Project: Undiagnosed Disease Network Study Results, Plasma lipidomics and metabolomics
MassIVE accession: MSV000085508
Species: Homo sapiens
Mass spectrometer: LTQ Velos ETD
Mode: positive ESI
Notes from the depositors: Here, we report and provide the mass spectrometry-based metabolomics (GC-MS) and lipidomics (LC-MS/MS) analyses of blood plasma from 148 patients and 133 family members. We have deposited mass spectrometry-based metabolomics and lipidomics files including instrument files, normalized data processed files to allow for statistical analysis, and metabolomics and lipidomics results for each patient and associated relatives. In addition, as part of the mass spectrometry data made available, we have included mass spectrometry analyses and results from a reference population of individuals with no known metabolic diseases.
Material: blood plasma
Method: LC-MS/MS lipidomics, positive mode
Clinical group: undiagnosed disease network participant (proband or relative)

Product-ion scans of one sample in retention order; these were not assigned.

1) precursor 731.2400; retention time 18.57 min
183.997;100%
682.130;59%
185.031;22%
712.517;15%
713.637;6%
237.104;5%
186.013;4%
238.141;3%

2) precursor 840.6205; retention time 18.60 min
782.505;100%
655.472;46%
808.535;12%
781.569;8%

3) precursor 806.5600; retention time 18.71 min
622.489;100%
184.073;59%
746.481;48%
623.492;44%
146.982;35%
747.486;24%
621.486;17%
806.560;16%
600.507;13%
601.510;5%

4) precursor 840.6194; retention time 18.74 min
782.468;100%
808.531;24%
655.596;16%
807.886;2%
783.249;2%

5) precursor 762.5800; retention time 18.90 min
184.073;100%
186.078;48%
185.077;45%
187.081;10%
125.000;4%
127.004;2%

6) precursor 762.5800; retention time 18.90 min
183.959;100%
185.983;60%
184.980;53%
186.951;14%
187.977;2%

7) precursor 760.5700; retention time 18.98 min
183.985;100%
184.997;30%
185.961;11%

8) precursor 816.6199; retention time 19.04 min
758.608;100%
675.502;65%
631.627;20%
757.784;13%
184.035;6%
504.266;6%
499.267;3%
505.232;3%
756.492;3%
799.660;3%

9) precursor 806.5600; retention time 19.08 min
623.502;100%
146.982;61%
747.494;53%
601.520;32%
806.568;29%
184.073;27%
624.505;8%
748.500;5%
465.238;3%
602.524;3%

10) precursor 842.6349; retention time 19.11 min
184.073;100%
659.501;40%
146.982;17%
783.495;6%
637.516;5%
465.523;4%
665.253;3%
136.882;3%
148.831;3%
524.919;3%

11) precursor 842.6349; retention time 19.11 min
783.486;100%
784.588;83%
659.571;16%
810.650;11%
184.056;7%
657.624;3%

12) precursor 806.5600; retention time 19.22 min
623.501;100%
146.982;60%
747.493;52%
601.519;32%
806.567;28%
184.073;21%
465.238;4%

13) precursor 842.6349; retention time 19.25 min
659.501;100%
184.073;55%
146.982;46%
637.520;27%
783.489;17%
764.741;5%
101.902;5%
122.005;5%
521.404;4%
345.159;4%

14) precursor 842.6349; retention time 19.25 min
783.397;100%
784.577;39%
659.439;13%
810.586;8%
657.539;3%

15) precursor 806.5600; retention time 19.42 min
623.502;100%
747.494;62%
146.982;45%
806.567;39%
601.520;26%
184.073;6%
491.254;2%

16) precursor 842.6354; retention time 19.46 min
784.594;100%
783.333;28%
810.462;13%

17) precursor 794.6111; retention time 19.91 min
735.452;100%
184.023;50%
611.501;23%

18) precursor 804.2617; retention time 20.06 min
755.131;100%
237.025;26%
754.258;11%
533.020;5%
311.150;3%

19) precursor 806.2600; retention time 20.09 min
237.079;100%
239.076;27%
238.080;27%
184.073;8%
311.098;6%
623.503;4%
163.060;3%
223.064;3%
313.095;2%

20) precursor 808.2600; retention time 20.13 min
237.079;100%
239.076;69%
184.073;60%
238.080;50%
240.077;13%
311.099;6%
313.095;6%
624.505;5%
241.073;5%
163.060;4%

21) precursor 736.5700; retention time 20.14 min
184.073;100%
185.077;24%
186.078;10%
125.000;3%

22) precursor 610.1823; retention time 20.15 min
355.070;100%
221.084;31%
281.051;20%
285.010;19%
149.045;15%
400.985;15%
299.062;14%
266.999;11%
415.037;11%
239.095;10%

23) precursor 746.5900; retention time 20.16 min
183.966;100%
703.375;46%
184.991;26%
185.975;9%
605.421;9%
386.212;3%
623.400;3%

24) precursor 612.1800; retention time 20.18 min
357.067;100%
355.070;70%
356.070;49%
221.084;39%
149.045;24%
285.010;20%
402.982;20%
281.051;18%
223.081;16%
287.007;15%

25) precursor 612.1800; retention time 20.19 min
357.102;100%
355.101;59%
356.121;39%
579.096;7%
373.088;5%
281.054;4%
595.135;4%
221.116;3%
283.195;3%
223.153;3%

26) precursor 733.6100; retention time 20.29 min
184.073;100%
185.077;26%
186.077;11%
125.000;2%

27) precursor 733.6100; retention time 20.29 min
184.017;100%
185.022;31%
715.548;16%
186.048;10%

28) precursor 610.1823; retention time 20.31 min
355.070;100%
221.084;32%
285.010;20%
281.051;19%
400.984;15%
149.045;15%
299.062;14%
415.037;11%
266.999;10%
239.095;9%

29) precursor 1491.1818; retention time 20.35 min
943.548;100%
760.504;90%
731.523;53%
774.508;8%
745.692;3%
884.600;2%

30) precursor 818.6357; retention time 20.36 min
760.542;100%
184.088;24%
759.417;22%
677.594;8%
800.807;3%
491.844;2%
504.406;2%

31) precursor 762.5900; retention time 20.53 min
184.032;100%
185.006;26%
186.100;12%
378.212;3%

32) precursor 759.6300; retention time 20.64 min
184.029;100%
185.040;23%
741.683;16%
186.123;11%
166.122;2%

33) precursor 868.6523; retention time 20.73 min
810.470;100%
809.469;32%
808.469;15%
506.215;5%
502.358;5%
464.301;2%
685.537;2%

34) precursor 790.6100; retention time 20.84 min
184.073;100%
186.078;40%
185.077;39%
187.081;8%
125.000;4%

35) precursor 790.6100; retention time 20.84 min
183.985;100%
185.977;43%
184.994;42%
186.980;11%

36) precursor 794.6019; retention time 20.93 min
184.039;100%
653.540;35%
554.432;13%
734.585;5%
480.388;4%
652.643;3%
735.506;2%

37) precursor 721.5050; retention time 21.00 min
184.055;100%
185.083;47%
597.544;45%
663.465;43%
579.589;43%
703.857;39%
280.271;38%
644.657;29%
475.213;17%
580.612;16%

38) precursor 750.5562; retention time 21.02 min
184.073;100%
146.982;35%
185.077;19%
626.522;11%
604.537;9%
387.290;6%
361.276;6%
186.078;5%
625.508;4%
551.331;3%

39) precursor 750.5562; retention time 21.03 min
626.534;100%
625.446;87%
183.986;30%
390.293;24%
663.380;16%
364.224;15%
392.258;9%
732.544;7%
387.328;7%
185.072;7%

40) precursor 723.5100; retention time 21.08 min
599.464;100%
664.394;48%
598.536;20%
625.451;17%
705.550;15%
183.997;14%
663.404;14%
706.532;9%
577.559;7%
603.606;6%

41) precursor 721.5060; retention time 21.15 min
184.073;100%
185.077;28%
186.078;16%
125.000;3%

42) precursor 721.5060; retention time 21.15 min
183.956;100%
184.971;27%
185.986;13%
479.277;4%
575.511;4%
480.228;4%
597.468;3%
482.316;2%

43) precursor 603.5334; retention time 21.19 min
319.220;100%
263.199;92%
603.527;82%
267.209;40%
529.556;28%
149.070;14%
163.129;14%
547.522;14%
175.102;13%
249.187;12%

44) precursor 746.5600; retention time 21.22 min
184.035;100%
605.500;83%
185.017;18%
604.593;13%
603.496;9%
728.599;8%
505.335;3%
186.057;3%

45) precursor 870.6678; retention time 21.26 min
812.532;100%
811.495;14%
184.029;4%
852.768;2%
687.698;2%

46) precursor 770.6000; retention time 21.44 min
710.498;100%
184.028;89%
711.473;41%
629.535;18%
709.633;10%
504.310;9%
564.507;3%
586.462;2%
184.903;2%

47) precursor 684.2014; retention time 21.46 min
341.018;100%
359.029;71%
355.070;62%
221.084;47%
429.088;32%
149.045;31%
225.043;27%
285.010;20%
281.051;19%
400.984;18%

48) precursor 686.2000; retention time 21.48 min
343.015;100%
341.017;88%
361.026;73%
357.067;71%
359.028;67%
221.084;63%
355.069;60%
342.018;56%
431.086;54%
149.045;51%

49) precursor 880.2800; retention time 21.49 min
237.079;100%
238.080;26%
239.076;23%
311.097;6%
163.060;5%
223.063;4%
207.068;2%
312.100;2%
313.096;2%

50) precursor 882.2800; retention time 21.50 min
237.079;100%
239.076;60%
238.080;47%
240.077;11%
311.097;5%
163.060;5%
313.096;4%
223.064;4%
241.073;4%
312.098;3%

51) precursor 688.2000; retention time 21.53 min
431.049;100%
433.048;76%
432.073;48%
430.082;28%
357.088;23%
343.001;16%
359.140;13%
429.033;12%
358.096;11%
341.151;6%

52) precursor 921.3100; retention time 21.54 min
835.549;100%
836.627;39%
903.816;17%
862.470;16%
490.389;12%
863.925;7%
407.394;5%
875.531;5%
754.534;5%
564.288;5%

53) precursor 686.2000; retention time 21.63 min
343.015;100%
341.017;78%
361.025;66%
357.068;65%
221.084;64%
355.070;61%
359.029;59%
342.018;52%
149.045;48%
431.086;47%

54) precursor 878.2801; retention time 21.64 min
829.199;100%
237.060;27%
828.577;23%
607.152;8%
311.059;4%
533.110;3%
793.674;2%
355.120;2%

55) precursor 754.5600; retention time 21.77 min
393.234;100%
392.233;69%
394.208;57%
736.471;29%
362.209;28%
363.212;18%
361.198;15%
613.389;4%
735.480;4%
294.226;2%

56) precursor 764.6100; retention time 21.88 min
184.009;100%
185.007;26%
185.963;11%

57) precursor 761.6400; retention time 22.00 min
184.048;100%
185.029;27%
743.636;20%
185.994;15%
742.563;2%

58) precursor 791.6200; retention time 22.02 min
184.073;100%
185.077;29%
186.078;19%
125.000;4%

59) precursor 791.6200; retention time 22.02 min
184.016;100%
185.016;30%
186.024;15%
762.147;8%

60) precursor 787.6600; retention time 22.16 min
183.993;100%
185.019;23%
769.594;20%
185.992;10%
768.622;2%

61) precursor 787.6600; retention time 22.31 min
184.022;100%
185.049;26%
769.733;20%
186.072;8%
768.658;3%

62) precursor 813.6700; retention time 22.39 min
184.004;100%
795.594;20%
185.100;16%
186.045;6%
794.766;6%
796.543;5%
753.647;3%
754.792;3%
689.586;2%

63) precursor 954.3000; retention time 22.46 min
237.079;100%
238.080;25%
239.076;20%
311.098;5%
223.064;5%
163.060;4%
207.069;3%

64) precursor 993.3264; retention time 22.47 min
976.755;100%
957.406;40%
974.395;39%
877.546;35%
975.616;34%
673.319;33%
947.673;31%
934.701;26%
808.796;25%
750.984;25%

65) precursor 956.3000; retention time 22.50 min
237.079;100%
239.076;50%
238.080;43%
240.077;8%
223.064;5%
313.095;4%
163.060;4%
311.098;4%
312.102;3%
225.056;3%

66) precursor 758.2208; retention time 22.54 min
281.052;100%
341.018;71%
149.045;70%
299.062;67%
221.085;52%
415.038;51%
359.029;49%
184.074;44%
355.071;42%
225.043;31%

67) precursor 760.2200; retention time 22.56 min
281.051;100%
149.045;94%
184.073;71%
299.061;65%
341.017;59%
221.084;58%
417.034;50%
283.048;46%
359.028;43%
343.016;43%

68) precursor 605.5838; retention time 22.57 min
588.439;100%
570.494;95%
299.199;82%
346.293;77%
569.534;6%
345.369;5%
300.208;4%

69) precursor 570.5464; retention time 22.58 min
272.260;100%
225.181;48%
299.226;42%
254.254;26%
328.311;22%
135.018;12%
271.280;8%
496.508;8%
123.001;7%
149.027;7%

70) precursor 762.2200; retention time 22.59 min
184.073;100%
638.585;25%
149.045;20%
343.015;17%
283.049;17%
281.051;14%
301.059;13%
417.034;12%
282.051;11%
299.061;10%

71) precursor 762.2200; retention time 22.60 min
638.572;100%
507.051;59%
283.046;55%
505.079;52%
184.037;51%
506.076;40%
281.032;38%
431.059;35%
282.044;28%
433.060;24%

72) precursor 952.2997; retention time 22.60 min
903.163;100%
237.049;21%
902.239;13%
681.153;8%
607.132;3%
311.147;3%

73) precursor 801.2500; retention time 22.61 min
184.008;100%
782.608;19%
185.128;15%
783.674;4%

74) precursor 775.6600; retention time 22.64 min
184.026;100%
185.035;26%
757.622;16%
186.001;11%
756.732;6%
651.624;5%
650.542;3%

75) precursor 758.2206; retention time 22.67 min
281.051;100%
341.017;73%
299.062;69%
149.045;62%
415.037;59%
359.028;52%
355.070;49%
221.084;48%
225.043;27%
147.066;17%

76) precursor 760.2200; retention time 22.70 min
184.073;100%
281.051;34%
149.045;32%
299.062;21%
341.017;20%
221.084;17%
417.035;17%
283.048;17%
343.016;14%
225.043;13%

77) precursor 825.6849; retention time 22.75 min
183.975;100%
766.561;23%
807.543;22%
765.483;9%
796.239;4%

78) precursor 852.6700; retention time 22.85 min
183.982;100%
185.005;21%
793.578;15%
792.511;11%
185.993;5%
809.508;3%
565.503;3%
668.563;2%

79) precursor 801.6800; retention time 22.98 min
184.007;100%
185.040;14%
783.638;13%
782.597;7%
186.000;3%

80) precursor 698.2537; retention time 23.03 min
221.084;100%
225.043;60%
149.045;48%
281.051;39%
295.103;33%
239.095;31%
299.062;27%
207.032;22%
369.122;14%
147.066;14%

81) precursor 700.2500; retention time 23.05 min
221.084;100%
149.045;56%
225.043;54%
281.051;34%
239.095;34%
223.081;30%
222.085;27%
295.103;24%
299.061;21%
207.032;19%

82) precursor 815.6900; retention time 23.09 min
184.019;100%
797.630;27%
185.023;25%
186.046;8%
796.599;3%

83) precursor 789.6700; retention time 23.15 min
183.991;100%
184.980;19%
770.619;16%
771.670;10%
185.937;4%

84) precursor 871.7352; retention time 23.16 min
184.073;100%
268.131;34%
185.077;11%
688.540;9%
250.121;9%
104.107;8%
201.204;5%
269.133;5%
324.023;4%
401.683;4%

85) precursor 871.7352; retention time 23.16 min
812.399;100%
787.542;78%
813.509;68%
688.502;62%
268.098;55%
853.724;38%
852.505;25%
825.534;15%
269.138;13%
835.635;13%

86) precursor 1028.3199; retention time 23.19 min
237.079;100%
238.080;24%
239.076;17%
223.064;6%
311.098;5%
163.060;4%
207.069;3%
225.046;2%

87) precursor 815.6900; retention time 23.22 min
184.036;100%
185.030;30%
797.672;29%
186.029;13%

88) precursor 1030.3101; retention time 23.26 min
237.079;100%
238.080;38%
239.076;36%
223.064;6%
240.077;5%
207.069;5%
311.096;4%
213.024;3%
313.093;3%
771.302;3%

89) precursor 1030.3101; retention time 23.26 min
981.195;100%
980.498;27%
237.234;10%
239.089;4%
979.497;4%
759.109;4%
238.154;3%
758.277;2%

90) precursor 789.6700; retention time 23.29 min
184.046;100%
185.017;25%
771.683;22%
186.037;9%
770.719;5%

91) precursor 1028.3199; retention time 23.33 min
237.079;100%
238.080;22%
239.076;18%
223.064;6%
311.097;5%
163.061;5%
299.066;3%
275.860;3%
101.016;3%
1018.203;3%

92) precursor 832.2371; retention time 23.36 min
355.070;100%
281.051;51%
221.084;46%
299.062;32%
149.045;32%
341.018;27%
415.037;26%
285.010;21%
359.029;18%
225.043;17%

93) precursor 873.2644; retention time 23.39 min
813.457;100%
814.478;64%
854.666;34%
855.713;16%
843.536;14%
866.004;13%
827.791;11%
835.640;9%
628.603;8%
837.719;7%

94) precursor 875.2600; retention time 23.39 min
815.546;100%
692.513;92%
816.535;81%
835.612;54%
844.748;28%
639.374;24%
836.676;21%
856.711;18%
845.600;16%
184.206;8%

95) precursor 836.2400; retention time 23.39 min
776.593;100%
652.600;94%
777.596;20%
653.604;17%
146.982;7%
357.067;3%
630.621;2%

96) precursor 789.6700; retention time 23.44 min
184.018;100%
185.024;25%
771.679;20%
186.025;7%
770.820;7%
666.642;3%
665.556;2%

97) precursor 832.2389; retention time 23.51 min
355.070;100%
221.084;48%
281.051;47%
299.062;33%
149.045;30%
341.018;27%
415.037;24%
285.010;21%
225.043;18%
359.029;18%

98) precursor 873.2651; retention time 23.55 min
813.563;100%
854.746;47%
814.677;43%
812.757;36%
855.768;32%
309.186;13%
837.835;11%
748.694;11%
826.807;10%
843.672;9%

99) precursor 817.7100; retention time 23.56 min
183.996;100%
184.985;23%
799.637;21%
185.999;10%
757.700;4%
788.554;3%
800.541;3%
798.662;2%
758.524;2%

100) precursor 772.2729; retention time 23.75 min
221.085;100%
225.043;56%
149.045;46%
281.051;38%
239.095;29%
299.062;27%
295.103;25%
207.033;19%
147.066;12%
355.070;11%
